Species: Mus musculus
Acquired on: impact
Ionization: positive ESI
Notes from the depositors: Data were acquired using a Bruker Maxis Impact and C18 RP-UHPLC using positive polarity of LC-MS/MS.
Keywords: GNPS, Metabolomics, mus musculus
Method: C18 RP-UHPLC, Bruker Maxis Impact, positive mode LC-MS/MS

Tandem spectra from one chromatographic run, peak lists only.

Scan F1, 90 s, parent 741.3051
mz = [274.093,534.278,292.104,167.034,306.166,197.044,535.283,204.086,189.087,256.083,275.094,399.189,229.119,417.202]
rel_int = [100,41,23,20,15,14,14,12,12,11,11,10,9,8]

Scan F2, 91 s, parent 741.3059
mz = [274.093,534.279,292.104,167.034,204.086,535.282,197.045,306.167,275.096,229.117,186.076,399.188,121.029,316.151]
rel_int = [100,43,27,19,16,16,15,14,13,12,10,10,9,9]

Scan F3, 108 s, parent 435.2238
mz = [187.107,120.080,176.108,188.110,70.065,221.131,171.115,110.069,249.121]
rel_int = [100,39,27,13,11,11,7,5,4]

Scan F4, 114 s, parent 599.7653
mz = [136.075,348.117,175.071,235.145,302.097,366.129,137.077,234.145,345.177,373.134,362.203,203.066,293.112,433.243]
rel_int = [100,15,13,12,12,11,11,10,9,8,7,6,5,5]

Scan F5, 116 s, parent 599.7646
mz = [136.075,348.117,302.099,235.144,137.077,373.133,366.131,234.145,345.181,203.064,433.242,344.193,175.069,320.124]
rel_int = [100,19,14,12,11,10,9,9,9,8,8,7,7,6]

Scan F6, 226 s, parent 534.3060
mz = [136.075,185.166,86.098,159.090,129.101,328.115,120.082,244.166,229.157,213.158,201.123,249.161,215.140,263.139]
rel_int = [100,56,43,40,35,35,34,27,24,22,21,20,18,18]

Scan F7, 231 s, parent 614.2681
mz = [462.267,520.270,502.258,148.004,337.252,536.235,484.250,463.269,395.255,480.280,485.255,500.217,338.256,120.080]
rel_int = [100,42,36,34,32,30,29,28,23,17,10,9,9,9]

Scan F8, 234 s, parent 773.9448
mz = [480.278,462.268,481.282,126.022,337.253,463.271,355.263,498.290,482.279,338.257,464.269,319.242]
rel_int = [100,58,32,21,20,18,13,11,9,6,5,4]

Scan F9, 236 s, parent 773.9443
mz = [480.279,462.268,481.282,126.022,337.253,463.271,355.263,482.279,498.288,338.257]
rel_int = [100,44,31,19,18,14,12,9,7,5]

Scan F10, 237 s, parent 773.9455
mz = [480.278,462.268,481.281,126.022,337.253,463.270,355.264,498.288,482.279,338.256,464.270,319.242,356.268]
rel_int = [100,50,32,28,20,15,14,10,9,5,5,4,4]

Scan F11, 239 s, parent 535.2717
mz = [148.003,126.021,518.224,502.261,480.277,462.269,355.263,337.253,520.271,519.228,484.250,503.266,463.271,413.266]
rel_int = [100,39,35,28,22,22,21,17,17,12,10,8,8,8]

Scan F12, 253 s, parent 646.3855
mz = [215.139,227.176,199.181,497.236,382.209,568.272,286.178,216.142,155.081,86.096,268.167,240.171,400.183,551.248]
rel_int = [100,31,18,15,12,11,11,10,9,7,6,6,6,6]

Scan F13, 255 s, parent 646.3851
mz = [215.139,227.178,552.229,199.180,155.082,120.079,159.093,382.208,570.243,268.165,216.141,86.097,497.236,553.234]
rel_int = [100,22,21,18,17,16,16,12,12,11,10,10,9,9]

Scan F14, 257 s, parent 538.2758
mz = [148.004,484.249,520.270,462.267,502.261,413.269,536.238,411.251,518.225,500.216,337.253,395.255,485.253,521.274]
rel_int = [100,47,33,30,28,27,24,23,22,20,19,16,16,13]

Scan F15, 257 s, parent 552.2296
mz = [536.239,552.229,518.229,537.244,500.216,285.076,273.073,120.082,538.238,519.222]
rel_int = [100,42,38,26,21,12,11,11,9,8]

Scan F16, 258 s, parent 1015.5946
mz = [462.268,480.278,463.271,498.289,481.281,337.253,464.274,516.299,499.291,482.282]
rel_int = [100,47,29,24,14,14,12,9,7,5]

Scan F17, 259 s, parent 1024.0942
mz = [462.268,480.277,498.289,463.271,337.253,481.281,516.299,499.295,464.272]
rel_int = [100,50,28,19,14,12,11,6,6]

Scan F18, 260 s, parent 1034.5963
mz = [462.268,480.278,498.289,463.271,481.282,516.300,337.253,499.292,464.269,1031.592,1032.594,482.279]
rel_int = [100,55,32,30,17,12,12,10,8,8,6,5]

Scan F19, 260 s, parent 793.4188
mz = [462.268,500.214,463.272,337.253,480.278,554.246,518.228,501.218,464.269,538.282,338.257,481.282,498.287,319.242]
rel_int = [100,31,27,27,25,15,13,10,9,8,7,7,7,6]

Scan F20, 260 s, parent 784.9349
mz = [462.267,538.281,463.271,539.284,480.279,520.268,337.252,502.260,484.251,521.273,498.287,413.268,464.269,395.254]
rel_int = [100,74,33,31,30,28,25,16,12,12,10,10,10,9]

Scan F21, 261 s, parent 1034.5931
mz = [462.268,480.279,463.272,498.289,481.282,337.253,516.300,499.292,464.270,1031.591,482.280,1032.595]
rel_int = [100,52,30,29,16,13,10,9,8,7,5,5]

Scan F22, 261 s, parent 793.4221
mz = [462.268,500.215,463.270,480.277,337.253,554.245,518.225,464.268,498.288,501.219,538.281,481.282,536.233,126.022]
rel_int = [100,36,29,25,23,17,14,9,8,8,7,7,7,6]

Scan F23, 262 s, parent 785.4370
mz = [462.268,538.280,480.277,337.253,463.273,520.270,539.287,502.261,413.268,498.288,481.281,521.276,484.249,464.272]
rel_int = [100,63,31,30,30,24,21,18,11,11,9,9,9,8]

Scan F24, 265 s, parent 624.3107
mz = [622.029,540.006,477.990]
rel_int = [100,11,4]

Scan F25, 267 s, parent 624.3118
mz = [622.029,540.007]
rel_int = [100,10]

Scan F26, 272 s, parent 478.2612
mz = [151.075,191.107,289.180,175.075,217.087,271.167,177.091]
rel_int = [100,19,12,11,8,6,5]

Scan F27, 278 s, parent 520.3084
mz = [520.306,456.307,337.254,148.003,394.274,518.310,457.312,486.266,338.255,469.313,366.280,199.146,133.062,395.278]
rel_int = [100,19,16,15,14,8,7,5,5,5,5,5,4,4]

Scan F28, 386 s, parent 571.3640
mz = [217.086,496.355,247.097,291.087,497.358,216.076,218.088,248.098,498.367,175.076,292.089,217.052]
rel_int = [100,47,35,29,22,21,15,8,8,7,6,4]

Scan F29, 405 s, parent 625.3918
mz = [622.029,623.031,540.005,625.390,477.990,558.018]
rel_int = [100,24,12,10,5,4]

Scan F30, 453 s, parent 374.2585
mz = [337.206,149.012,131.001,338.211,167.023,112.028,319.195,355.215,223.047,263.239,197.120,95.084,206.124,123.117]
rel_int = [100,39,31,26,19,19,18,16,11,9,8,7,7,5]

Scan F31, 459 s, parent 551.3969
mz = [374.259,337.205,374.760,197.119,206.125,149.012,338.208,375.261,243.145,131.001,319.196,167.023,355.215,263.237]
rel_int = [100,69,52,29,25,19,17,16,15,14,13,12,9,8]

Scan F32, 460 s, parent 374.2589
mz = [337.205,149.012,319.194,131.000,338.210,167.022,355.215,320.199,95.085,109.100,197.121,81.069,356.222]
rel_int = [100,32,22,21,17,14,13,7,6,6,5,5,4]

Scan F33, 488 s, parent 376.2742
mz = [339.222,357.232,340.225,321.207,149.012,131.001,358.237,167.023,162.924,223.051,121.100,207.132]
rel_int = [100,30,25,21,17,12,8,8,7,6,5,5]

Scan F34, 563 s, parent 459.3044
mz = [347.179,291.114,235.051,348.181,292.117,403.241,147.115,236.055,159.021,457.354,293.116,95.049]
rel_int = [100,74,67,24,18,10,8,8,7,6,4,4]

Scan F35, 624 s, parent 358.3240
mz = [219.174,203.142,343.300,220.181,273.220,161.096,205.158,217.157,358.320]
rel_int = [100,21,18,16,15,9,8,5,5]

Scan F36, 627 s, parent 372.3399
mz = [233.191,234.195,217.161,219.165]
rel_int = [100,15,11,5]

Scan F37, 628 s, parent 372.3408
mz = [233.190,217.160,234.194,218.163]
rel_int = [100,24,16,7]

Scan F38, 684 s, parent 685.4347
mz = [685.435,330.848]
rel_int = [100,2]
